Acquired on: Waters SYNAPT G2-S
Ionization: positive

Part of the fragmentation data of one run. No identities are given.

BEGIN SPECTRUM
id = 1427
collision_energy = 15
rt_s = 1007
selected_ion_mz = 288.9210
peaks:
116.925|641 132.902|393 133.129|283 134.890|509 144.866|334 157.894|377
162.878|358 169.057|283 172.859|679 173.872|314 189.888|547 191.879|358
198.991|339 204.123|320 225.086|339 229.873|735 233.826|584 245.894|320
246.907|339 274.887|452 275.156|999 282.306|773
END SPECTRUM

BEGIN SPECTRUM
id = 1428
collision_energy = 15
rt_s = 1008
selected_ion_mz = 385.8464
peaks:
108.910|847 160.904|717 196.850|565 214.064|565 248.051|630 254.073|586
255.827|890 265.810|890 267.806|695 268.771|586 279.191|912 282.801|608
283.804|630 285.804|999 286.798|643 292.761|608 300.839|825 304.800|695
319.296|695 329.834|695 339.705|999 369.827|874
END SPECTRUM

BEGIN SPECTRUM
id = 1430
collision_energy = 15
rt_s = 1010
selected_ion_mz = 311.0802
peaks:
108.043|246 109.049|88 156.015|76 156.075|118 168.947|65 172.074|82
189.845|97 190.847|65 192.868|108 192.875|143 205.879|67 209.874|999
210.877|235 211.143|86 211.872|207 211.885|80 213.009|78 227.885|95
233.836|78 246.897|70 250.833|76 250.901|101
END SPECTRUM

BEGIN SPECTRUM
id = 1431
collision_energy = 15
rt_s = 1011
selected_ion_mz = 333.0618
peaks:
186.920|439 187.828|605 201.872|469 205.842|848 217.841|515 218.841|651
219.848|999 221.888|424 222.911|484 230.838|409 233.833|507 233.839|563
240.882|409 251.042|545 255.855|429 273.863|394 275.791|605 293.122|424
295.197|560 299.170|620 300.800|424 319.256|469
END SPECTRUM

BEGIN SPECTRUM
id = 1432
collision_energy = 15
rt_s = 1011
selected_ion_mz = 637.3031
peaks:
167.986|500 212.863|655 233.104|586 235.152|706 299.739|792 301.202|586
306.849|500 367.724|465 368.735|611 383.138|517 413.268|534 427.774|551
451.780|740 456.730|648 485.676|603 488.161|551 508.343|964 508.943|534
524.667|568 584.142|999 621.280|672 630.284|689
END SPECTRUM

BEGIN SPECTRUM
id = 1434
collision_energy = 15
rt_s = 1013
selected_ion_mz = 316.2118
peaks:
120.881|170 127.884|170 144.868|234 163.073|276 171.862|213 172.865|330
173.834|177 179.089|170 183.835|361 189.868|629 189.875|231 192.853|340
213.849|223 220.828|213 233.841|319 243.796|234 272.883|223 277.099|223
278.837|287 278.846|340 303.807|298 307.272|999
END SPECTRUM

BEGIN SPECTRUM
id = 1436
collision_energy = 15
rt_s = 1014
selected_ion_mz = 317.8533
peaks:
112.926|322 116.936|356 155.855|390 172.853|457 172.867|451 173.851|372
174.828|491 179.082|491 195.985|576 199.834|339 202.825|372 204.974|728
209.960|999 214.819|372 216.857|474 220.888|474 222.915|372 244.813|457
267.824|338 278.904|440 288.808|390 300.864|694
END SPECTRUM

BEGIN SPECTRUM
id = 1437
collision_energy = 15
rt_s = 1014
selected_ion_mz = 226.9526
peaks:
112.903|703 123.055|703 132.905|555 146.904|999 150.865|518 180.897|814
189.870|629
END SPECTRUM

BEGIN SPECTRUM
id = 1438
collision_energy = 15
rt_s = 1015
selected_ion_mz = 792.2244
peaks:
174.042|315 236.839|999 322.293|484 353.151|305 445.102|242 456.799|273
471.724|315 491.214|273 499.189|315 551.037|252 553.683|347 600.036|473
610.659|589 639.741|610 700.723|379 702.994|252 711.618|252 713.816|526
717.729|347 718.755|284 727.625|252 765.095|526
END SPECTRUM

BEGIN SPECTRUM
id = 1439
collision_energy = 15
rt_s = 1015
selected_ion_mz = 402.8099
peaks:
127.866|470 200.804|563 218.867|490 227.963|454 237.804|563 241.849|545
249.805|745 254.841|418 255.805|436 258.855|490 263.841|636 265.803|527
267.812|490 273.155|654 278.921|999 300.807|509 317.094|490 320.753|472
322.833|545 347.338|745 353.279|599 362.831|436
END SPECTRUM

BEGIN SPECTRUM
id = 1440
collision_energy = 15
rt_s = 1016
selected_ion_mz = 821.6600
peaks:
217.097|818 230.117|545 496.711|590 530.021|795 556.695|590 564.550|500
600.029|500 632.607|613 637.625|999 639.718|659 670.636|545 687.286|613
728.799|726 731.646|500 733.480|590 744.152|908 760.743|545 778.547|545
784.973|590 787.578|908 808.196|590 810.312|590
END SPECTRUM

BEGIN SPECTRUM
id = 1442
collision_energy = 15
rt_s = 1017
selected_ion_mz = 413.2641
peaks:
109.960|309 144.914|489 189.017|335 204.828|450 204.836|502 230.831|275
230.865|300 260.771|300 260.782|283 265.804|644 267.845|275 269.819|283
271.903|266 278.761|266 281.797|386 304.758|438 305.793|292 311.175|275
327.807|462 327.815|432 355.807|999 413.268|751
END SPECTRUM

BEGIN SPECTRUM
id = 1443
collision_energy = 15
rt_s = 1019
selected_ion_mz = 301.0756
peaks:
100.077|272 102.092|944 113.925|527 123.012|363 127.866|309 129.883|381
133.903|291 140.911|272 154.894|291 158.903|272 166.892|345 173.866|436
175.854|563 189.060|999 209.875|272 213.878|818 227.852|436 240.889|400
243.866|309 259.978|926 261.081|345 285.094|400
END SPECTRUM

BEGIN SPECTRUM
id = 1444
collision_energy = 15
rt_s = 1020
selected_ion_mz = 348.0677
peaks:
136.061|317 138.910|164 147.930|188 154.894|117 156.890|156 162.068|152
174.899|240 202.840|188 204.831|999 204.837|959 214.846|141 222.843|487
236.840|285 242.306|156 249.831|160 266.833|425 270.786|188 285.855|141
307.865|195 310.816|141 328.867|211 341.817|129
END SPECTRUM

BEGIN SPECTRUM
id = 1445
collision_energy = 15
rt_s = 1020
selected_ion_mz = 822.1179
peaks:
307.178|548 312.055|862 378.867|568 422.826|470 473.672|627 478.718|431
492.395|627 500.670|431 534.632|431 559.990|705 591.810|666 629.577|725
641.719|764 656.663|783 692.607|881 717.821|450 729.578|509 737.899|842
743.554|607 758.609|490 775.496|999 780.246|588
END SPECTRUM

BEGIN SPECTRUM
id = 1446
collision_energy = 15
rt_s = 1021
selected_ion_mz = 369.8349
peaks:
109.076|697 136.065|999 156.926|867 189.836|528 217.840|490 218.160|565
221.832|471 226.792|452 227.786|584 228.889|452 229.859|792 237.826|886
247.818|565 267.847|452 275.758|490 281.808|490 282.806|848 284.870|622
286.849|471 291.794|980 293.824|584 344.917|603
END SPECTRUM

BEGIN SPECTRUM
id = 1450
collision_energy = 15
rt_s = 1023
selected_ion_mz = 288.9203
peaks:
127.864|320 148.119|236 151.128|280 162.877|213 164.882|373 177.096|280
187.056|226 188.851|240 188.917|480 200.839|213 209.867|200 212.867|213
229.873|200 230.865|280 231.860|999 232.100|186 232.821|186 243.857|253
255.931|533 262.806|213
END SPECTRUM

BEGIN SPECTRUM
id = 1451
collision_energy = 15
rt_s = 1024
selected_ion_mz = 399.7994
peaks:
120.961|643 134.895|999 142.876|437 142.962|479 168.882|479 222.843|937
227.809|437 236.870|500 242.796|666 251.823|874 293.821|458 295.856|812
296.112|458 301.080|500 304.751|479 305.284|479 313.825|458 343.328|666
347.281|458 356.798|728 359.780|583 380.818|583
END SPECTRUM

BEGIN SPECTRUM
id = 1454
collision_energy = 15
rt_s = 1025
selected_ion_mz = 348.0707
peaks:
136.062|367 156.889|94 187.881|74 202.841|66 204.835|999 205.832|101
212.833|85 213.863|52 220.824|54 222.842|91 223.844|79 229.845|61
231.831|52 232.834|65 240.861|127 249.835|113 265.828|51 266.836|207
271.798|54 272.855|65 275.327|76 289.839|113
END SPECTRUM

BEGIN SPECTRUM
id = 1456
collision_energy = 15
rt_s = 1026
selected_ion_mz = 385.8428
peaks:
188.918|433 207.772|360 219.857|296 229.862|275 256.850|740 264.309|275
264.801|999 266.836|402 267.806|465 278.822|317 279.838|465 282.857|338
283.819|465 284.799|677 285.803|275 311.846|433 321.824|285 323.832|909
326.850|461 328.794|455 340.838|317 343.137|296
END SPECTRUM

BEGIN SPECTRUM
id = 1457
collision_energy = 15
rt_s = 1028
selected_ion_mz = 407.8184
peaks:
116.060|439 154.027|252 161.098|252 168.145|340 181.050|516 222.846|318
225.097|373 229.823|296 235.109|538 254.846|395 254.856|285 259.757|274
262.831|285 264.801|999 265.807|274 275.804|318 282.803|285 283.020|285
285.797|538 303.794|362 326.794|373 331.799|362
END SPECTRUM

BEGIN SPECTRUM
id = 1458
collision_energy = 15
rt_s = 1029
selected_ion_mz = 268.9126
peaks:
129.054|184 138.024|184 138.866|513 165.075|394 171.863|999 180.920|381
204.903|233 205.863|184 205.905|197 206.826|197 228.887|250
END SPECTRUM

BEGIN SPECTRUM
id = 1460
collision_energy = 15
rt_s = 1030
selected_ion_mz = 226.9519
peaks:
112.384|428 146.921|514 164.338|685 175.546|428 192.805|999 210.319|599
224.922|657
END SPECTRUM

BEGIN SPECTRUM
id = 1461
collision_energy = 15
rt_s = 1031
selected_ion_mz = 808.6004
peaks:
294.100|471 319.843|264 379.769|471 420.715|287 442.804|264 448.760|287
456.732|241 563.671|264 593.143|264 623.593|253 626.668|321 656.616|321
690.539|299 702.206|299 713.910|264 725.611|999 736.145|425 745.562|333
745.574|483 757.514|368 793.095|264 798.798|528
END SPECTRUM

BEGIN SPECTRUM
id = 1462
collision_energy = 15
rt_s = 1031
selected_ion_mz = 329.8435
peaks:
104.062|486 174.881|555 183.841|541 186.930|569 194.878|527 195.894|375
200.840|500 212.843|402 216.848|361 217.843|916 225.838|361 230.831|347
233.830|513 234.829|416 242.872|416 248.831|430 249.831|999 250.838|736
258.886|333 261.859|347 271.845|444 292.806|375
END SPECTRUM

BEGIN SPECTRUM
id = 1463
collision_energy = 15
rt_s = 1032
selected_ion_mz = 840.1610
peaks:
285.994|259 340.008|247 358.181|284 471.224|469 501.776|247 508.258|333
509.142|271 552.232|358 592.997|444 632.141|358 661.066|456 675.608|247
683.345|259 689.542|419 712.133|321 727.030|259 746.730|419 761.601|506
774.043|308 790.831|999 797.514|358 822.558|271
END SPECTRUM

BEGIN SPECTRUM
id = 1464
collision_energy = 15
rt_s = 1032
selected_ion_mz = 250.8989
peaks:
147.914|999 149.908|658 155.858|950 168.898|414 193.987|755 208.865|390
END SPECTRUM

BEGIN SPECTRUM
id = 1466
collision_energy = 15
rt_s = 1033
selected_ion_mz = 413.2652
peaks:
152.954|366 162.851|620 194.087|935 204.833|999 260.761|364 262.865|426
264.799|434 265.802|668 265.814|407 266.811|407 267.807|596 267.813|505
276.755|356 281.802|661 289.775|529 292.840|396 299.807|590 300.875|315
302.822|366 327.800|376 342.749|457 354.798|356
END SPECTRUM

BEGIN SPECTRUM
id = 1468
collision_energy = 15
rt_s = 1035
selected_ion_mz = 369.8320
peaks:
185.094|175 187.833|98 204.834|108 208.154|999 209.847|103 234.835|124
241.873|113 249.824|98 261.845|149 265.843|98 278.823|118 284.277|98
287.787|134 289.832|108 297.817|273 302.852|206 313.802|113 313.825|160
313.842|170 342.095|98 350.175|98 364.124|134
END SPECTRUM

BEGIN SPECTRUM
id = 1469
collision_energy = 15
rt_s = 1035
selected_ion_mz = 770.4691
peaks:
158.966|410 248.986|624 296.054|375 356.152|428 372.013|464 456.941|392
459.710|553 462.264|999 536.047|392 567.664|714 572.793|464 580.558|660
599.685|482 602.802|571 617.623|392 645.503|428 646.519|428 698.556|392
704.070|375 716.831|963 721.319|606 725.570|446
END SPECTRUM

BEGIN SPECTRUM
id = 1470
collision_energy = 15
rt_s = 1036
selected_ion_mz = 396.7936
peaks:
188.859|474 189.027|656 194.879|358 215.835|403 216.899|373 241.032|373
244.892|656 245.803|999 260.786|604 273.797|373 288.784|432 291.807|424
293.830|567 299.806|388 309.785|462 310.819|403 310.848|671 331.876|820
333.785|371 336.861|522 340.106|432 352.799|611
END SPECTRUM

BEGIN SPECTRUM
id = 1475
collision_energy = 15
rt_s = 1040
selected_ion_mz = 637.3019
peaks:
264.734|533 299.826|710 331.882|777 338.735|621 368.834|599 379.052|710
384.918|621 394.755|688 395.749|511 421.214|621 441.752|577 447.154|999
455.864|555 485.258|488 502.723|644 506.160|577 506.719|910 515.705|488
523.676|577 529.655|577 530.148|932 620.624|777
END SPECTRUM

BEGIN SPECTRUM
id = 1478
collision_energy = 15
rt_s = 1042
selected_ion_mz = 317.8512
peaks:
118.075|874 132.081|321 134.943|285 165.910|606 168.029|535 172.856|375
174.183|535 174.879|339 191.826|535 200.878|480 206.822|392 208.902|999
210.849|446 213.032|714 215.828|392 215.886|357 216.832|928 219.990|357
237.932|285 254.876|410 259.886|321 266.868|285
END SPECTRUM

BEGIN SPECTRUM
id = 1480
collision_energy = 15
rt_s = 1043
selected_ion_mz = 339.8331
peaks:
153.063|434 162.913|803 167.106|999 171.856|500 173.838|500 187.834|500
195.822|456 200.076|521 204.831|782 206.904|391 210.839|413 222.842|695
231.841|456 233.858|652 241.080|630 264.810|586 268.758|608 270.068|695
278.825|456 278.837|456 278.856|608 312.809|586
END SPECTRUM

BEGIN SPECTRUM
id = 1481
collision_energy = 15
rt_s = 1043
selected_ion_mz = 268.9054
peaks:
127.886|894 143.907|333 160.917|298 172.859|999 188.841|508 200.108|263
208.905|841 209.875|473 210.877|280 211.117|315 211.871|350 212.885|386
213.954|386 249.872|596
END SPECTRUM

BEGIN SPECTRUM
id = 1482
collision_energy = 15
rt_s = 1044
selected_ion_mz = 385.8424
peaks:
174.850|470 187.121|588 195.886|672 228.862|470 242.981|554 244.790|571
249.838|370 254.847|496 256.844|999 279.841|370 285.768|554 303.855|386
313.852|571 317.855|923 318.855|353 321.831|403 323.826|403 327.130|470
327.807|437 328.958|437 351.871|470 352.865|504
END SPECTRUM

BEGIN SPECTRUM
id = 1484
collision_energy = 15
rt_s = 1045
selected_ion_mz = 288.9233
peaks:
128.869|205 132.903|274 132.911|219 133.155|192 134.943|274 154.079|301
159.026|534 160.865|260 181.999|260 184.896|260 186.861|260 198.873|205
203.884|287 210.869|192 211.877|205 212.867|999 229.878|356 232.824|285
233.869|465 248.880|205 250.047|506
END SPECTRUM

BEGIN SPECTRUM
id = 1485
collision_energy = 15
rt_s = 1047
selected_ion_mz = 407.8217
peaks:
127.968|428 163.005|417 164.985|351 167.039|450 186.914|285 197.766|296
213.868|472 220.887|439 224.903|593 230.798|285 233.024|285 244.821|505
256.012|296 261.775|494 264.800|999 270.100|560 292.843|263 316.794|329
326.796|329 371.771|801 373.776|428 401.165|263
END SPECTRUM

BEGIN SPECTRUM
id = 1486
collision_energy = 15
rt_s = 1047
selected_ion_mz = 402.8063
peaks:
113.976|337 157.098|325 178.905|373 189.980|324 206.875|289 218.819|289
244.861|409 245.826|241 266.805|337 281.797|349 286.820|289 288.770|409
294.840|481 294.990|602 297.799|999 303.127|241 314.825|373 326.822|734
328.795|409 335.837|265 339.780|325 377.845|433
END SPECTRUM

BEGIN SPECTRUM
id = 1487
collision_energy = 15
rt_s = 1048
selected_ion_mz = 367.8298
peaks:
128.897|853 148.000|437 161.871|624 186.079|999 207.878|895 214.922|479
248.830|687 249.831|603 256.847|458 266.834|645 266.987|583 267.846|395
274.858|728 276.789|437 282.795|500 289.836|915 289.844|355 307.768|416
318.780|437 327.811|651 328.809|458 355.230|458
END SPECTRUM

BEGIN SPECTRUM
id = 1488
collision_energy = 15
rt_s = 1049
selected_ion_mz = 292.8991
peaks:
111.892|609 118.875|341 128.869|402 132.904|512 138.910|999 142.877|390
160.933|341 164.874|560 167.867|384 180.895|779 196.868|411 202.835|414
207.838|463 209.869|755 215.837|487 234.829|390 252.941|390 258.896|536
END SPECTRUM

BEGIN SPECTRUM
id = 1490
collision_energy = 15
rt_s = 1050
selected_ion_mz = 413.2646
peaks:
152.990|168 168.910|175 180.941|189 186.923|286 190.873|182 198.808|161
202.896|182 257.086|161 258.826|251 265.806|999 276.761|196 298.805|217
301.826|300 309.795|293 310.847|175 311.815|161 312.823|161 354.818|238
355.800|496 356.672|251 370.786|259 376.773|210
END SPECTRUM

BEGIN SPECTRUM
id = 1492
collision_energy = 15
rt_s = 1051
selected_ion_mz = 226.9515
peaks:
145.624|999
END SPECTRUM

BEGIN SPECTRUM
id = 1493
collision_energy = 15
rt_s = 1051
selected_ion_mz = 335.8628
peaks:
141.065|340 161.004|384 171.858|694 188.841|443 204.835|354 206.902|428
207.832|369 217.863|487 233.856|354 247.863|340 250.845|399 253.061|340
255.298|458 255.838|354 255.850|999 272.828|325 272.858|517 273.863|384
274.816|458 279.827|443 292.029|384 321.207|384
END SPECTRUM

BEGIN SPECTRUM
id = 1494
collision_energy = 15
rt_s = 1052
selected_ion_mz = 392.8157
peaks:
112.899|999 158.892|632 164.898|469 182.924|591 185.837|754 190.847|571
202.889|428 228.842|979 237.873|449 239.876|999 251.080|428 270.754|428
291.286|714 302.093|489 302.831|673 305.813|571 321.954|612 325.303|714
345.854|795 347.817|510 359.792|469 376.080|571
END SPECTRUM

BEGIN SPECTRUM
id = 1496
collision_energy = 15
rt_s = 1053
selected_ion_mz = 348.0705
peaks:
127.889|117 128.895|141 136.004|109 136.062|999 202.837|395 204.827|190
204.835|697 205.829|129 222.846|151 245.892|128 248.824|112 248.832|141
249.834|116 249.841|167 250.826|117 251.825|106 256.070|106 262.823|141
262.890|173 266.829|239 266.838|162 273.832|113
END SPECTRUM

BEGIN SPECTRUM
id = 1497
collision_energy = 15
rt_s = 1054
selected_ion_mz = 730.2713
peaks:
262.765|453 304.949|624 308.974|328 313.020|375 350.736|375 396.183|484
396.688|406 453.423|999 460.805|437 465.691|359 490.814|297 494.251|718
505.934|312 520.151|297 556.840|359 559.609|859 560.633|312 560.694|328
617.581|437 617.787|484 618.662|375 693.672|437
END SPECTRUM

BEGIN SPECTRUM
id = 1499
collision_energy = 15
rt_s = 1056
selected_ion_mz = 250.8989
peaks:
116.932|636 149.909|999 161.891|431 173.132|409 190.862|431
END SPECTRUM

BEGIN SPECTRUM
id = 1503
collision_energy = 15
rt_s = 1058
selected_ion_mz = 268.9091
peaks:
152.060|599 171.861|500 177.064|500 177.080|500 178.850|666 178.885|500
194.951|866 194.978|533 209.872|999 210.884|699 211.875|932 234.860|733
246.856|699
END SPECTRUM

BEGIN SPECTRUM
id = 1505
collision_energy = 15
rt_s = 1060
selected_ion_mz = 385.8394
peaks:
136.062|327 173.857|211 195.921|240 205.843|192 208.832|250 212.837|192
256.850|606 265.802|643 272.100|211 274.863|202 278.964|202 282.807|202
286.050|221 286.794|202 289.855|211 298.801|240 321.826|999 323.823|317
323.836|250 325.847|202 327.847|336 369.821|202
END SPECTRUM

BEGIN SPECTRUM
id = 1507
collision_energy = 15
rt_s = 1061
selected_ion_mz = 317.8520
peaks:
116.930|522 126.875|472 141.020|772 144.864|363 148.919|340 174.983|613
179.062|386 198.829|522 198.862|340 201.873|363 203.848|999 212.874|726
220.829|431 229.859|726 230.828|976 232.834|454 233.842|454 261.862|431
272.148|386 276.123|340 285.097|340 303.876|431
END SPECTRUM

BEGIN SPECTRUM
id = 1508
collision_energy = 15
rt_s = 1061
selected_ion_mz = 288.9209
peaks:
106.982|441 116.930|441 132.903|646 165.122|999 190.871|617 206.906|470
217.888|735 227.954|823 273.039|970
END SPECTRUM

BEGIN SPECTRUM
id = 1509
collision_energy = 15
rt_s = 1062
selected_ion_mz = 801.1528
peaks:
181.961|520 331.951|545 370.998|545 469.752|545 495.957|520 508.734|495
538.732|693 572.649|570 576.688|421 603.743|520 613.592|446 644.875|817
650.136|594 666.669|470 670.823|594 687.870|470 688.678|619 704.594|644
717.608|619 724.657|999 735.641|619 786.642|793
END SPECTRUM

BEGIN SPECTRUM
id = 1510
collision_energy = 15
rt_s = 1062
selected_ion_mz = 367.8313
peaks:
156.867|568 212.860|704 214.886|500 232.874|569 244.841|454 248.841|772
250.829|636 252.846|454 254.811|659 256.848|500 264.800|520 266.998|477
267.048|999 267.856|704 279.841|590 288.930|613 291.823|613 311.827|477
312.808|639 329.793|568 334.790|590 349.826|500
END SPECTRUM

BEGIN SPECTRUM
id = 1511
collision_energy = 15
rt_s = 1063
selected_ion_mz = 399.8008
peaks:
136.063|538 190.017|819 194.870|999 195.182|794 198.871|512 200.893|897
211.799|793 213.857|743 222.914|512 242.794|819 246.809|512 265.810|538
282.741|897 287.961|666 290.815|563 291.787|615 311.836|973 313.326|666
330.840|615 339.065|768 355.137|589 365.762|768
END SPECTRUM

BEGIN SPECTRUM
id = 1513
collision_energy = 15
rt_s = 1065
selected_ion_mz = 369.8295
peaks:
108.080|277 122.976|369 171.860|338 183.109|999 189.872|292 203.847|292
223.816|400 227.787|292 237.075|307 264.800|277 267.123|277 270.918|338
273.845|307 273.859|277 274.836|307 279.809|307 293.832|292 293.907|338
298.843|400 321.883|323 323.835|815 331.800|446
END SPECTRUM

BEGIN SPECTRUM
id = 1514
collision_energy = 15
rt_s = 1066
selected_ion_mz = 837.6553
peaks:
313.082|636 327.902|999 516.519|545 520.679|500 570.742|545 611.615|500
618.956|590 628.660|545 633.766|522 634.649|772 639.810|840 649.312|885
693.618|840 695.280|636 718.658|636 736.341|908 740.644|613 742.998|681
744.345|522 765.541|908 810.401|999 817.598|545
END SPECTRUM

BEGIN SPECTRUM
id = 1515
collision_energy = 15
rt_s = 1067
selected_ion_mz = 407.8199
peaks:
175.896|463 198.887|447 202.884|574 212.004|431 213.019|431 216.899|431
218.859|431 254.841|431 264.801|999 265.801|894 267.770|447 277.838|429
277.844|513 281.802|522 296.840|495 298.803|517 298.808|594 302.816|415
316.815|686 326.799|654 346.801|511 358.761|431
END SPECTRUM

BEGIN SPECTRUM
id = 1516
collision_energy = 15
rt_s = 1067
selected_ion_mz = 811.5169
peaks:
309.043|324 349.109|337 356.809|350 407.492|532 431.449|999 459.209|324
472.707|584 558.644|324 599.291|402 606.651|506 611.272|519 628.642|319
629.533|324 676.291|363 684.114|532 710.527|584 725.722|415 736.620|558
741.598|532 785.609|363 793.563|311 796.644|376
END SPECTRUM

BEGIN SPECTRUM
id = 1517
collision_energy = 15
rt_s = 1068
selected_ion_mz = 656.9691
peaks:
144.926|350 371.792|350 374.752|366 377.668|483 386.816|416 413.210|549
422.716|433 431.258|999 451.652|483 479.190|549 494.759|383 502.684|633
506.756|366 519.659|666 524.742|383 542.791|383 548.690|350 558.667|516
568.707|350 594.676|366 597.674|366 627.199|649
END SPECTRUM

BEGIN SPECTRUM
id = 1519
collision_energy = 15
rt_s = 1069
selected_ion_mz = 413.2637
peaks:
117.070|456 206.844|508 217.092|473 232.798|730 258.823|631 269.822|683
269.923|456 276.815|736 279.808|491 280.941|876 283.816|999 285.816|631
286.801|525 301.138|754 302.869|456 308.793|701 310.762|579 327.811|999
353.759|631 378.846|614 400.695|491 413.267|683
END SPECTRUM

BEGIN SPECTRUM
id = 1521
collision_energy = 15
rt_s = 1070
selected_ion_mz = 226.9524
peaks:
101.867|999 124.645|841
END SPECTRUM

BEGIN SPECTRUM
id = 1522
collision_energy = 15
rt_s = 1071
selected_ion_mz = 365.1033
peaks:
124.020|652 129.861|387 136.062|610 157.926|401 172.865|449 185.859|408
186.893|632 187.071|571 187.857|469 202.874|387 204.835|775 249.839|469
256.824|550 262.794|428 272.837|408 277.790|836 277.800|612 287.790|449
289.835|775 291.844|754 307.791|408 365.099|999
END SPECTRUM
